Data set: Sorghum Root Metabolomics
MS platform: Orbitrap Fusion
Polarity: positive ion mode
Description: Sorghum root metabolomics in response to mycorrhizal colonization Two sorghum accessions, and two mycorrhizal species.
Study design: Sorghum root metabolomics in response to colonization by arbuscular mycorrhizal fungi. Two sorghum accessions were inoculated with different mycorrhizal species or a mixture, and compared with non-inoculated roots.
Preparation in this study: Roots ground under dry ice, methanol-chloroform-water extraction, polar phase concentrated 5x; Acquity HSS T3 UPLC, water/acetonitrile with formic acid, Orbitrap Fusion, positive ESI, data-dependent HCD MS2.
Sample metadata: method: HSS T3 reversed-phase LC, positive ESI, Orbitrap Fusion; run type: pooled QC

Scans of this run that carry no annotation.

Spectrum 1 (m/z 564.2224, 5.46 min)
m/e	99.945	115.086	116.070	133.097	160.006	198.022	198.043	204.841	244.100	252.069	270.046	270.052	270.080	384.159	402.172	498.728
Height	1.59	4.43	4.50	3.65	3.65	100.00	2.84	1.49	2.67	10.10	1.82	1.05	47.78	4.84	4.96	1.57

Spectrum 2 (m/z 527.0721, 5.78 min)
m/e	123.043	169.966	185.960	188.070	191.794	199.977	209.961	215.971	234.989	271.997	275.958	275.993	277.001	289.000	290.008	302.008	311.993	348.249	349.024	360.014	378.026
Height	10.03	5.45	3.16	15.98	3.28	2.97	5.09	6.32	5.57	4.40	3.77	100.00	9.08	4.93	8.33	4.50	4.83	2.96	10.31	4.49	17.75

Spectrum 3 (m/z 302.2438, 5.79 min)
m/e	86.096	140.070	140.425	151.178	173.501	173.520
Height	100.00	7.65	5.96	5.11	43.80	24.19

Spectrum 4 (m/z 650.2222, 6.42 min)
m/e	198.022	252.068	270.079	402.170
Height	100.00	16.32	62.60	8.54

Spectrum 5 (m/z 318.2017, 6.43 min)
m/e	94.029	231.077	233.140	259.119	277.130	284.113	302.125
Height	5.08	25.49	18.09	40.19	100.00	10.10	66.50

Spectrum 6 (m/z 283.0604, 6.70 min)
m/e	84.080	121.028	155.164	179.857	229.049	255.065	283.060
Height	6.91	10.14	5.70	5.91	6.06	18.86	100.00

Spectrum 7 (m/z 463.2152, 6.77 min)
m/e	121.858	148.169	317.155	417.848	463.215
Height	5.25	5.24	12.22	5.36	100.00

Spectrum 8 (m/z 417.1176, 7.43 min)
m/e	86.096	143.117	216.849	255.065
Height	12.74	6.51	2.87	100.00

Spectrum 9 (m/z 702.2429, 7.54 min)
m/e	85.028	102.083	133.084	149.047	149.059	177.054	177.125	181.086	193.085	209.080	222.932	223.042	225.784	248.182	386.256	425.904
Height	7.86	5.79	5.65	5.69	34.23	17.47	6.70	100.00	11.43	90.87	6.43	14.03	7.17	7.70	5.21	6.23

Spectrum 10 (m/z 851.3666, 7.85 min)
m/e	173.133	191.143	203.052	393.188	437.178	437.248
Height	5.29	5.67	100.00	34.94	50.83	1.82

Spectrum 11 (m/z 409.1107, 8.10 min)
m/e	80.005	123.161	247.057	353.670
Height	35.86	35.22	100.00	50.60

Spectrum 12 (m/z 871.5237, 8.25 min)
m/e	147.112	185.092	185.165	199.026	199.231	200.102	202.118	212.102	260.196	283.140	301.153	313.150	359.266	370.172	396.188	414.199	495.256
Height	5.75	16.81	6.20	5.33	4.84	26.46	14.42	17.10	6.82	35.69	13.00	30.05	10.96	9.52	100.00	31.08	36.30
